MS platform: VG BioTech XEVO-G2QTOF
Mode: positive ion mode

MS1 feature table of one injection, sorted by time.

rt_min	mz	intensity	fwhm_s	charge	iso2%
2.46	372.104	3.2e2	3	-	-
2.46	112.076	2.6e2	3	-	-
2.46	517.154	2.5e2	3	-	-
2.46	374.120	1.5e2	4	-	-
2.46	337.081	1.3e2	3	-	-
2.46	111.042	2.9e2	8	-	-
2.46	157.047	2.6e2	3	-	-
2.46	129.051	2.0e2	4	-	-
2.46	96.961	1.9e2	4	-	-
2.46	202.957	1.9e2	3	-	-
2.46	388.126	1.4e2	5	-	-
2.46	605.236	1.3e2	5	-	-
2.49	171.996	3.0e2	4	-	-
2.49	337.097	1.5e2	4	-	-
2.50	147.067	2.0e2	7	-	-
2.50	130.009	1.9e2	4	-	-
2.50	369.074	1.2e2	8	-	-
2.50	151.040	2.0e2	3	-	-
2.50	193.067	3.1e2	4	-	-
2.51	353.084	1.6e2	1	-	-
2.51	370.092	1.4e2	3	-	-
2.51	110.020	4.2e2	10	-	-
2.51	159.960	1.9e2	2	-	-
2.51	135.044	1.4e2	3	-	-
2.52	193.926	1.6e2	2	-	-
2.52	159.968	1.3e2	3	-	-
2.52	158.085	1.2e2	5	-	-
2.52	112.020	2.5e2	3	-	-
2.52	387.199	2.4e2	3	-	-
2.52	113.060	1.6e2	2	-	-
2.53	709.212	1.5e2	3	-	-
2.54	98.983	1.5e2	6	-	-
2.54	369.087	1.6e2	2	-	-
2.54	130.005	1.4e2	5	-	-
2.55	212.067	2.5e2	4	-	-
2.56	194.059	2.1e2	3	-	-
2.56	114.972	1.6e2	3	-	-
2.57	258.133	4.5e2	4	-	-
2.57	707.175	1.8e2	2	-	-
2.57	342.218	4.1e2	3	-	-
2.57	137.060	3.5e2	3	-	-
2.57	113.963	2.9e2	6	-	-
2.57	428.039	1.5e2	4	-	-
2.57	105.072	1.3e2	3	-	-
2.58	135.101	3.5e2	3	-	-
2.58	141.983	1.5e2	2	-	-
2.58	308.085	1.2e2	3	-	-
2.58	129.018	2.7e2	10	-	-
2.58	105.068	2.5e2	2	-	-
2.58	156.966	2.1e2	5	-	-
2.58	517.147	1.6e2	4	-	-
2.58	147.043	1.4e2	3	-	-
2.59	342.204	2.4e2	5	-	-
2.59	281.104	2.2e2	3	-	-
2.59	122.096	1.4e2	4	-	-
2.59	355.096	1.3e2	2	-	-
2.59	314.183	1.3e2	3	-	-
2.59	149.932	1.3e2	4	-	-
2.59	154.992	2.2e2	2	-	-
2.59	709.180	1.7e2	1	-	-
2.59	140.069	1.5e2	2	-	-
2.59	341.146	1.3e2	3	-	-
2.61	111.986	1.3e2	3	-	-
2.61	168.066	3.8e2	3	-	-
2.61	158.003	3.8e2	8	-	-
2.61	146.118	3.6e2	2	-	-
2.61	111.020	3.7e2	14	-	-
2.61	371.104	1.2e2	5	-	-
2.62	159.962	1.8e2	11	-	-
2.62	501.139	1.9e2	5	-	-
2.62	369.081	1.6e2	6	-	-
2.62	184.988	1.3e2	11	-	-
2.63	115.075	1.8e2	7	-	-
2.63	157.053	1.4e2	20	-	-
2.65	741.190	1.9e2	5	-	-
2.67	805.150	4.4e2	4	-	-
2.67	223.131	4.2e2	6	-	-
2.67	533.134	2.8e2	26	-	-
2.67	469.121	2.2e2	9	-	-
2.67	722.176	1.9e2	5	-	-
2.67	1088.240	1.8e2	5	-	-
2.67	308.088	1.6e2	6	-	-
2.67	746.148	1.6e2	8	-	-
2.69	154.990	2.6e2	27	-	-
2.69	1090.263	2.3e2	6	-	-
2.69	298.091	1.7e2	5	-	-
2.69	357.116	1.5e2	10	-	-
2.71	165.056	4.5e2	7	-	-
2.71	734.151	3.3e2	4	-	-
2.71	721.161	2.6e2	9	-	-
2.71	98.984	1.5e2	11	-	-
2.71	850.093	1.3e2	7	-	-
2.71	802.130	1.3e2	11	-	-
2.73	147.043	4.4e2	7	-	-
2.73	804.121	2.7e2	7	-	-
2.73	89.506	1.6e2	14	-	-
2.75	1116.209	2.2e2	6	-	-
2.75	718.125	2.1e2	8	-	-
2.75	125.057	1.4e2	11	-	-
2.75	762.609	1.4e2	7	-	-
2.75	748.156	1.3e2	14	-	-
2.78	747.138	4.5e2	9	-	-
2.78	801.118	3.3e2	10	-	-
2.78	130.007	1.9e2	8	-	-
2.78	166.085	1.9e2	5	-	-
2.78	807.183	1.7e2	17	-	-
2.78	727.245	1.5e2	7	-	-
2.78	806.090	1.2e2	9	-	-
2.80	725.197	3.5e2	12	-	-
2.80	158.005	2.8e2	3	-	-
2.80	911.284	2.4e2	7	-	-
2.80	1115.187	1.8e2	6	-	-
2.80	806.105	1.8e2	9	1	-
2.80	381.054	1.5e2	7	-	-
2.81	727.227	2.9e2	14	-	-
2.81	162.055	2.8e2	3	-	-
2.81	727.196	2.7e2	7	-	-
2.81	739.166	1.3e2	12	-	-
2.82	660.179	3.5e2	9	1	-
2.82	443.221	2.7e2	4	-	-
2.82	413.134	2.3e2	3	-	-
2.82	175.058	1.5e2	17	-	-
2.83	190.083	2.9e2	8	-	-
2.83	157.048	2.0e2	14	-	-
2.83	113.965	1.6e2	5	-	-
2.83	1117.207	1.6e2	5	-	-
2.83	111.022	1.5e2	5	-	-
2.83	339.045	1.3e2	16	-	-
2.85	1417.417	3.6e2	16	-	-
2.85	454.169	3.1e2	5	-	-
2.85	501.144	2.9e2	5	-	-
2.85	137.058	2.6e2	8	-	-
2.85	706.200	1.7e2	7	-	-
2.85	533.145	1.4e2	12	-	-
2.87	313.071	4.2e2	14	-	-
2.87	734.138	3.9e2	6	2	-
2.87	1090.750	3.7e2	5	2	-
2.87	341.067	3.7e2	10	-	-
2.87	535.145	3.5e2	14	-	-
2.87	724.220	2.8e2	15	-	-
2.87	1088.238	2.8e2	5	2	-
2.87	1443.852	2.2e2	5	-	-
2.87	737.165	2.2e2	8	-	-
2.87	373.064	2.1e2	8	-	-
2.87	344.105	2.1e2	9	-	-
2.87	345.134	1.9e2	11	-	-
2.87	761.106	1.9e2	11	-	-
2.87	1087.714	1.7e2	15	-	-
2.87	309.098	1.6e2	8	-	-
2.87	754.252	1.5e2	10	-	-
2.87	403.581	1.5e2	9	-	-
2.87	741.181	1.4e2	9	-	-
2.89	1417.347	4.1e2	9	-	-
2.89	513.105	3.9e2	8	-	-
2.89	382.062	3.8e2	11	-	-
2.89	689.166	3.7e2	9	-	-
2.89	659.154	2.5e2	14	-	-
2.89	601.077	1.3e2	7	-	-
2.89	402.070	1.3e2	16	-	-
2.93	339.052	3.9e2	6	-	-
2.93	694.200	2.8e2	11	-	-
2.93	722.186	1.7e2	12	-	-
2.95	169.086	3.1e2	16	-	-
2.95	467.103	2.8e2	11	-	-
2.95	513.097	2.6e2	16	-	-
2.95	533.117	1.6e2	8	-	-
2.95	518.132	1.4e2	7	-	-
2.95	205.119	1.3e2	20	-	-
2.96	139.038	3.0e2	13	-	-
2.96	129.054	2.2e2	16	-	-
2.98	327.101	3.5e2	7	-	-
2.98	356.098	2.3e2	6	-	-
2.98	175.061	2.2e2	7	-	-
2.98	111.043	2.2e2	5	-	-
2.99	128.952	3.9e2	6	-	-
2.99	594.248	3.6e2	6	-	-
2.99	721.180	2.3e2	21	-	-
2.99	369.079	2.0e2	5	-	-
2.99	147.931	1.4e2	18	-	-
3.01	147.043	2.8e2	5	-	-
3.01	225.152	1.5e2	7	-	-
3.01	726.205	1.3e2	6	-	-
3.05	288.020	2.8e2	16	-	-
3.05	374.076	2.0e2	11	-	-
3.05	1061.273	1.3e2	16	-	-
3.06	191.068	4.1e2	4	-	-
3.06	913.720	3.8e2	8	-	-
3.06	394.068	3.8e2	3	-	-
3.06	558.604	3.4e2	12	-	-
3.06	1114.189	2.3e2	11	-	-
3.06	543.633	2.2e2	5	-	-
3.06	912.191	2.2e2	10	2	-
3.06	1119.213	1.6e2	5	-	-
3.06	237.113	1.5e2	8	-	-
3.08	1063.290	3.0e2	13	1	-
3.08	377.086	2.4e2	8	-	-
3.08	394.052	2.4e2	8	-	-
3.08	762.100	2.4e2	13	-	-
3.08	186.054	2.0e2	4	-	-
3.08	500.130	1.7e2	10	-	-
